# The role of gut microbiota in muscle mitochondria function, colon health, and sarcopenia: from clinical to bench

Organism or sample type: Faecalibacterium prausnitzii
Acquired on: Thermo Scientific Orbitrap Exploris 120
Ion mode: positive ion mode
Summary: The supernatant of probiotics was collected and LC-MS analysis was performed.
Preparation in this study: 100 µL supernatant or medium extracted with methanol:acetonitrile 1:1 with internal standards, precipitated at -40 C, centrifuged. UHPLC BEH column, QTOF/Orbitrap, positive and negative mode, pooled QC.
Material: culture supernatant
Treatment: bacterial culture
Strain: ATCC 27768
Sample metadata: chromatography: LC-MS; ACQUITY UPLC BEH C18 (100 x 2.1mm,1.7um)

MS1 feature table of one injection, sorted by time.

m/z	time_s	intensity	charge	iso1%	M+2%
279.1	216	3.6e6	1	11	-
361.2	216	2.1e6	-	-	-
301.1	216	1.3e6	-	-	-
210.0	216	1.2e6	-	-	-
75.0	216	8.5e5	-	-	-
117.1	216	7.2e5	-	-	-
781.3	216	7.2e5	-	-	-
898.5	216	5.4e5	-	-	-
993.5	216	5.3e5	-	-	-
553.3	216	5.3e5	1	39	-
760.4	216	5.2e5	-	-	-
914.9	216	5.1e5	-	-	-
443.8	216	5.0e5	-	-	-
567.4	216	4.5e5	-	-	-
686.4	216	4.4e5	-	-	-
666.3	216	4.1e5	-	-	-
70.1	216	4.0e5	-	-	-
639.8	216	3.8e5	-	-	-
897.5	216	3.8e5	-	-	-
453.2	216	3.7e5	-	-	-
687.4	216	3.5e5	-	-	-
907.5	216	3.4e5	1	91	-
829.9	216	2.6e5	-	-	-
610.3	216	3.3e6	1	23	15
588.3	216	2.4e6	-	-	-
196.1	216	2.1e6	-	-	-
278.2	216	2.1e6	-	-	-
311.1	216	1.6e6	1	19	-
345.2	216	1.3e6	-	-	-
149.0	216	1.1e6	-	-	-
456.3	216	1.1e6	-	-	-
697.3	216	7.6e5	1	41	-
235.1	216	5.9e5	-	-	-
900.8	216	5.7e5	-	-	-
468.3	216	5.6e5	-	-	-
914.4	216	5.4e5	1	48	-
900.1	216	5.2e5	1	66	-
992.5	216	4.9e5	-	-	-
1002.5	216	4.5e5	1	72	-
309.1	216	4.0e5	-	-	-
740.9	216	3.3e5	-	-	-
543.3	216	3.1e5	-	-	-
846.4	216	3.0e5	-	-	-
577.3	216	2.6e5	-	-	-
348.2	217	3.1e6	1	14	-
220.1	217	1.8e6	-	-	-
252.1	217	1.8e6	-	-	-
903.9	217	1.7e6	1	22	-
362.2	217	1.6e6	1	16	-
724.0	217	1.5e6	-	-	-
903.4	217	1.4e6	1	68	24
389.2	217	1.4e6	-	-	-
416.2	217	1.3e6	-	-	-
438.2	217	1.2e6	-	-	-
892.9	217	1.0e6	1	60	-
900.5	217	9.1e5	1	43	-
893.5	217	8.8e5	-	-	-
892.4	217	8.7e5	-	-	-
1095.5	217	8.3e5	1	103	-
242.1	217	8.3e5	-	-	-
1107.0	217	7.7e5	1	28	-
306.1	217	7.1e5	-	-	-
769.4	217	6.8e5	1	46	-
992.0	217	5.7e5	-	-	-
391.2	217	5.1e5	1	34	-
302.1	217	5.0e5	-	-	-
1003.0	217	4.8e5	-	-	-
764.4	217	4.7e5	-	-	-
991.5	217	4.6e5	-	-	-
83.8	217	4.1e5	-	-	-
788.9	217	3.5e5	-	-	-
705.4	217	3.0e5	-	-	-
662.0	217	2.9e5	-	-	-
329.2	217	2.7e5	-	-	-
1013.5	217	2.7e5	-	-	-
678.3	218	3.2e6	-	-	-
429.2	218	2.9e6	-	-	-
451.2	218	2.3e6	-	-	-
723.7	218	2.2e6	1	29	-
1085.0	218	1.8e6	1	33	-
723.4	218	1.8e6	1	49	-
310.2	218	1.8e6	-	-	-
547.3	218	1.7e6	-	-	-
893.1	218	1.6e6	-	-	-
674.3	218	1.5e6	1	68	-
885.8	218	1.4e6	-	-	-
1084.5	218	1.3e6	1	97	-
496.8	218	1.3e6	-	-	-
1096.0	218	1.2e6	1	29	-
450.3	218	1.2e6	-	-	-
700.3	218	1.1e6	-	-	-
885.5	218	1.0e6	-	-	-
497.3	218	8.8e5	-	-	-
696.3	218	8.8e5	-	-	-
804.4	218	8.5e5	-	-	-
892.8	218	8.2e5	1	76	-
886.1	218	8.0e5	-	-	-
803.9	218	7.4e5	1	60	-
741.4	218	7.1e5	1	38	-
814.9	218	6.9e5	1	52	-
1106.5	218	4.9e5	1	91	-
763.4	218	4.9e5	-	-	-
724.7	218	4.0e5	-	-	-
433.2	218	4.0e5	-	-	-
793.4	218	3.7e5	-	-	-
325.1	218	3.6e5	-	-	-
816.4	218	3.3e5	1	62	-
811.4	218	3.2e5	-	-	-
355.2	218	2.7e5	-	-	-
480.3	218	2.2e5	-	-	-
839.4	218	2.2e5	-	-	-
358.2	218	3.3e6	-	-	-
216.1	218	3.1e6	-	-	-
317.2	218	1.5e6	-	-	-
636.3	218	1.4e6	1	64	21
421.2	218	1.2e6	-	-	-
635.3	218	1.1e6	-	-	-
350.1	218	9.8e5	1	34	-
160.1	218	9.3e5	-	-	-
419.2	218	6.9e5	-	-	-
527.3	218	4.7e5	-	-	-
736.4	218	4.6e5	1	36	-
812.4	218	3.5e5	-	-	-
847.4	218	3.4e5	-	-	-
408.2	218	2.8e5	-	-	-
531.3	218	2.4e5	-	-	-
787.4	219	1.9e6	1	35	28
798.4	219	1.3e6	1	44	-
787.9	219	1.1e6	-	-	-
798.9	219	9.3e5	-	-	-
244.6	219	7.7e5	-	-	-
297.1	219	6.5e5	-	-	-
326.2	219	6.2e5	-	-	-
809.4	219	6.1e5	-	-	-
506.3	219	5.8e5	1	54	-
735.9	219	5.8e5	-	-	-
212.1	219	4.4e5	-	-	-
482.3	219	3.7e5	-	-	-
596.8	219	3.4e5	-	-	-
641.4	219	3.2e5	-	-	-
673.3	219	3.2e5	-	-	-
662.8	219	3.2e5	-	-	-
646.4	219	2.7e5	-	-	-
931.4	220	3.4e6	1	46	14
130.0	220	3.2e6	-	-	-
493.2	220	2.6e6	-	-	-
558.3	220	2.0e6	-	-	-
488.3	220	1.9e6	-	-	-
776.9	220	1.7e6	-	-	-
315.2	220	1.7e6	-	-	-
549.3	220	1.2e6	1	57	-
601.3	220	1.1e6	-	-	-
573.1	220	1.0e6	-	-	-
499.2	220	8.0e5	1	33	-
909.4	220	7.9e5	1	44	-
335.2	220	7.6e5	-	-	-
802.4	220	6.5e5	-	-	-
725.4	220	6.3e5	-	-	-
215.1	220	5.2e5	-	-	-
707.3	220	4.9e5	-	-	-
273.1	220	4.7e5	-	-	-
169.1	220	4.7e5	-	-	-
833.9	220	3.8e5	-	-	-
806.4	220	3.4e5	-	-	-
84.0	220	3.2e5	-	-	-
186.1	220	3.1e5	-	-	-
193.1	220	2.6e5	-	-	-
610.3	220	2.5e6	-	-	-
414.3	220	1.3e6	-	-	-
658.4	220	1.1e6	1	46	-
75.5	220	1.1e6	-	-	-
513.3	220	8.6e5	-	-	-
654.3	220	7.6e5	1	30	-
155.0	220	6.5e5	-	-	-
592.3	220	5.9e5	-	-	-
424.2	220	5.4e5	-	-	-
717.3	220	5.1e5	1	43	-
1040.0	220	4.9e5	1	101	-
611.8	220	4.4e5	-	-	-
174.1	220	4.3e5	-	-	-
128.1	220	4.2e5	-	-	-
1040.5	220	4.1e5	-	-	-
685.4	220	3.2e5	-	-	-
530.3	220	3.2e5	-	-	-
75.6	220	3.0e5	-	-	-
77.9	220	2.9e5	-	-	-
1094.1	220	2.7e5	-	-	-
1051.5	220	2.3e5	-	-	-
88.0	221	1.6e6	-	-	-
624.4	221	1.6e6	-	-	-
552.3	221	1.5e6	-	-	-
170.1	221	1.3e6	-	-	-
486.2	221	1.1e6	-	-	-
454.3	221	9.3e5	-	-	-
241.1	221	8.9e5	-	-	-
405.2	221	8.8e5	-	-	-
255.1	221	7.5e5	-	-	-
1020.5	221	7.2e5	-	-	-
95.1	221	6.3e5	-	-	-
1033.0	221	5.0e5	1	75	-
1033.5	221	4.3e5	-	-	-
71.4	221	4.3e5	-	-	-
797.4	221	3.6e5	-	-	-
508.2	221	3.3e5	-	-	-
1044.5	221	2.7e5	-	-	-
299.1	221	2.6e5	-	-	-
713.4	221	2.4e5	-	-	-
331.2	222	3.4e6	-	-	-
593.3	222	2.9e6	1	31	7
269.1	222	2.6e6	-	-	-
997.5	222	2.5e6	1	52	25
187.1	222	2.3e6	-	-	-
690.3	222	2.0e6	-	-	-
288.2	222	1.5e6	-	-	-
311.1	222	1.0e6	-	-	-
205.1	222	9.6e5	-	-	-
727.4	222	6.8e5	-	-	-
747.4	222	6.2e5	-	-	-
467.2	222	6.1e5	-	-	-
691.8	222	5.6e5	-	-	-
609.3	222	5.0e5	-	-	-
427.2	222	4.0e5	-	-	-
726.9	222	3.9e5	-	-	-
544.3	222	3.8e5	-	-	-
239.1	222	3.4e5	-	-	-
841.5	222	3.4e5	-	-	-
738.3	222	3.3e5	-	-	-
368.1	222	3.2e5	-	-	-
712.3	222	3.2e5	-	-	-
1025.0	222	3.1e5	1	82	-
123.1	222	3.0e5	-	-	-
622.3	222	2.4e5	-	-	-
337.2	222	2.4e5	-	-	-
597.3	222	3.3e6	1	29	-
411.2	222	2.6e6	1	19	-
398.2	222	2.6e6	1	23	-
877.4	222	2.3e6	1	44	16
375.2	222	2.3e6	1	17	-
619.3	222	9.6e5	-	-	-
437.2	222	7.9e5	-	-	-
397.2	222	6.1e5	-	-	-
372.2	222	6.0e5	-	-	-
518.3	222	5.2e5	-	-	-
499.3	222	4.4e5	-	-	-
808.5	222	4.3e5	-	-	-
293.1	222	4.2e5	-	-	-
339.1	222	4.2e5	-	-	-
267.1	222	3.9e5	-	-	-
193.1	222	3.5e5	-	-	-
870.0	222	3.2e5	1	51	-
805.4	222	2.8e5	-	-	-
469.2	222	2.6e5	-	-	-
835.4	223	3.5e6	1	47	19
423.2	223	2.4e6	-	-	-
366.2	223	1.8e6	-	-	-
415.2	223	1.6e6	-	-	-
231.1	223	1.5e6	1	24	-
268.2	223	1.3e6	-	-	-
589.3	223	1.2e6	-	-	-
228.2	223	1.1e6	-	-	-
401.2	223	9.7e5	-	-	-
884.5	223	8.1e5	-	-	-
449.3	223	7.4e5	-	-	-
842.4	223	7.4e5	1	66	30
672.3	223	6.9e5	-	-	-
570.4	223	6.1e5	-	-	-
483.2	223	5.2e5	-	-	-
700.4	223	5.0e5	-	-	-
382.1	223	5.0e5	-	-	-
836.9	223	5.0e5	-	-	-
683.3	223	4.8e5	1	50	-
888.5	223	4.8e5	-	-	-
617.3	223	4.6e5	-	-	-
834.4	223	4.5e5	-	-	-
1025.5	223	4.4e5	1	77	-
505.2	223	3.8e5	-	-	-
584.4	223	3.7e5	-	-	-
759.4	223	3.2e5	-	-	-
276.1	223	2.8e5	-	-	-
844.9	223	2.5e5	-	-	-
852.4	223	2.4e5	-	-	-
925.6	224	3.0e6	-	-	-
472.2	224	2.3e6	1	26	-
301.1	224	2.2e6	-	-	-
690.7	224	1.6e6	-	-	-
613.1	224	1.6e6	-	-	-
1035.5	224	1.5e6	1	38	-
1035.0	224	1.3e6	1	80	19
661.3	224	1.3e6	1	41	-
225.1	224	1.0e6	-	-	-
346.2	224	9.9e5	-	-	-
578.2	224	9.8e5	-	-	-
384.2	224	7.7e5	-	-	-
112.1	224	6.3e5	-	-	-
1046.5	224	6.2e5	1	40	-
494.2	224	6.1e5	-	-	-
625.4	224	5.7e5	-	-	-
491.2	224	4.7e5	-	-	-
1046.0	224	4.4e5	-	-	-
994.4	224	3.9e5	-	-	-
1082.5	224	3.6e5	1	89	-
171.1	224	3.2e5	-	-	-
942.5	224	2.6e5	-	-	-
230.1	224	2.7e6	-	-	-
173.1	224	2.5e6	-	-	-
568.3	224	2.2e6	-	-	-
650.4	224	1.4e6	-	-	-
416.2	224	1.0e6	-	-	-
691.0	224	1.0e6	-	-	-
476.2	224	7.4e5	-	-	-
557.3	224	7.1e5	-	-	-
387.2	224	7.1e5	-	-	-
435.2	224	6.7e5	-	-	-
650.9	224	6.7e5	-	-	-
743.4	224	6.3e5	-	-	-
327.2	224	5.9e5	-	-	-
512.2	224	5.9e5	-	-	-
445.2	224	5.6e5	-	-	-
840.4	224	5.5e5	-	-	-
791.4	224	5.2e5	-	-	-
212.1	224	4.4e5	-	-	-
765.4	224	2.8e5	-	-	-
579.9	224	2.7e5	-	-	-
691.4	225	2.0e6	1	37	-
83.1	225	1.7e6	-	-	-
227.1	225	9.0e5	-	-	-
773.4	225	8.1e5	1	25	-
890.4	225	8.1e5	1	50	-
624.8	225	6.4e5	-	-	-
432.2	225	4.7e5	-	-	-
702.9	225	4.3e5	-	-	-
534.2	225	2.6e5	-	-	-
347.2	226	3.7e6	-	-	-
317.2	226	2.3e6	-	-	-
570.2	226	1.4e6	-	-	-
691.9	226	1.3e6	-	-	-
614.3	226	1.3e6	-	-	-
335.2	226	1.1e6	-	-	-
770.3	226	1.0e6	1	50	-
648.3	226	7.8e5	-	-	-
503.3	226	7.4e5	-	-	-
223.6	226	6.7e5	-	-	-
760.4	226	6.3e5	1	68	-
83.2	226	3.5e6	-	-	-
552.2	226	3.5e6	1	27	-
463.2	226	3.2e6	1	19	-
590.1	226	2.2e6	1	26	-
330.1	226	2.2e6	-	-	-
548.2	226	1.8e6	-	-	-
632.8	226	1.6e6	-	-	-
343.1	226	1.6e6	-	-	-
373.2	226	1.5e6	-	-	-
83.3	226	1.3e6	-	-	-
374.7	226	1.3e6	-	-	-
462.2	226	1.3e6	-	-	-
421.2	226	1.1e6	-	-	-
447.7	226	9.5e5	-	-	-
990.5	226	8.5e5	1	44	-
556.3	226	7.1e5	-	-	-
356.1	226	6.7e5	-	-	-
991.0	226	4.9e5	-	-	-
766.4	226	4.7e5	-	-	-
675.3	226	3.3e5	-	-	-
984.0	226	3.1e5	-	-	-
555.3	226	3.0e5	-	-	-
484.2	226	2.9e5	-	-	-
659.3	227	2.5e6	1	31	-
331.2	227	1.8e6	-	-	-
428.3	227	1.2e6	-	-	-
613.3	227	1.1e6	-	-	-
416.3	227	3.7e5	-	-	-
296.1	228	2.5e6	-	-	-
735.4	228	1.3e6	-	-	-
734.9	228	1.2e6	1	50	-
504.3	228	6.8e5	-	-	-
649.3	228	5.2e5	-	-	-
937.0	228	4.2e5	-	-	-
975.5	228	3.7e5	-	-	-
126.1	228	3.0e5	-	-	-
369.2	228	2.9e5	-	-	-
976.0	228	2.5e5	-	-	-
71.2	228	2.5e5	-	-	-
622.2	228	1.7e6	-	-	-
885.4	228	1.3e6	1	58	30
537.2	228	1.2e6	-	-	-
184.1	228	1.0e6	-	-	-
125.0	228	8.3e5	-	-	-
471.2	228	7.7e5	-	-	-
127.0	228	5.5e5	-	-	-
617.6	228	5.3e5	-	-	-
545.7	228	3.7e5	-	-	-
788.4	228	3.5e5	-	-	-
783.4	228	3.4e5	-	-	-
495.2	228	3.0e5	-	-	-
543.3	229	2.9e6	1	29	-
680.0	229	2.4e6	-	-	-
926.5	229	2.2e6	1	33	-
645.3	229	2.1e6	-	-	-
926.0	229	2.0e6	1	64	-
679.7	229	1.9e6	1	45	-
